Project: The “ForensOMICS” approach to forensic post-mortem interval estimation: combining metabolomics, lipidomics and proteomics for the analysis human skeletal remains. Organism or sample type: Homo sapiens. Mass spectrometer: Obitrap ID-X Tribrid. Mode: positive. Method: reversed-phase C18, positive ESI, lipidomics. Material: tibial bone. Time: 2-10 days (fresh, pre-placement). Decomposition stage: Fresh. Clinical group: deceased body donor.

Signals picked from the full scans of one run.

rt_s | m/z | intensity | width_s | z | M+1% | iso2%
554 | 612.7619 | 3.4e5 | 9 | - | - | -
554 | 911.7320 | 3.4e5 | 11 | - | - | -
554 | 656.5838 | 3.3e5 | 2 | - | - | -
554 | 622.4411 | 3.0e5 | 21 | - | - | -
554 | 936.7431 | 3.0e5 | 7 | - | - | -
554 | 596.5103 | 2.8e5 | 9 | - | - | -
554 | 745.6550 | 2.7e5 | 2 | - | - | -
554 | 939.7677 | 2.6e5 | 10 | - | - | -
554 | 1026.8326 | 2.4e5 | 17 | - | - | -
555 | 664.5884 | 1.2e6 | 6 | 1 | 49 | -
555 | 994.8284 | 4.3e5 | 9 | 1 | 57 | -
555 | 898.7696 | 3.1e5 | 16 | - | - | -
555 | 692.6197 | 2.9e5 | 4 | - | - | -
555 | 753.6441 | 2.9e5 | 23 | - | - | -
555 | 806.6485 | 4.0e5 | 5 | - | - | -
555 | 549.0631 | 3.8e5 | 6 | - | - | -
555 | 646.9713 | 2.7e5 | 20 | - | - | -
556 | 895.7420 | 2.5e5 | 21 | - | - | -
557 | 959.8104 | 9.5e5 | 7 | - | - | -
557 | 512.4471 | 9.1e5 | 5 | 1 | 44 | -
557 | 920.7548 | 8.6e5 | 21 | 1 | 53 | -
557 | 830.6880 | 7.9e5 | 7 | 1 | 68 | -
557 | 980.8409 | 6.0e5 | 6 | - | - | -
557 | 752.6408 | 5.8e5 | 23 | - | - | -
557 | 999.8056 | 4.1e5 | 24 | - | - | -
557 | 568.7358 | 3.2e5 | 4 | - | - | -
557 | 817.6444 | 2.9e5 | 19 | - | - | -
557 | 746.5269 | 2.8e5 | 11 | - | - | -
557 | 862.7138 | 2.5e5 | 15 | - | - | -
558 | 955.7607 | 1.4e6 | 14 | - | - | -
558 | 1000.8167 | 7.9e5 | 23 | 1 | 55 | -
558 | 858.7187 | 6.9e5 | 16 | 1 | 69 | -
558 | 888.1115 | 3.2e5 | 4 | - | - | -
558 | 965.7841 | 3.2e5 | 14 | - | - | -
559 | 979.8372 | 1.6e6 | 10 | - | - | -
559 | 616.5646 | 1.2e6 | 5 | 1 | 40 | -
559 | 946.7708 | 9.6e5 | 27 | 1 | 79 | -
559 | 833.7087 | 9.3e5 | 5 | - | - | -
559 | 778.6565 | 8.2e5 | 21 | 1 | 62 | -
559 | 975.8060 | 7.4e5 | 29 | - | - | -
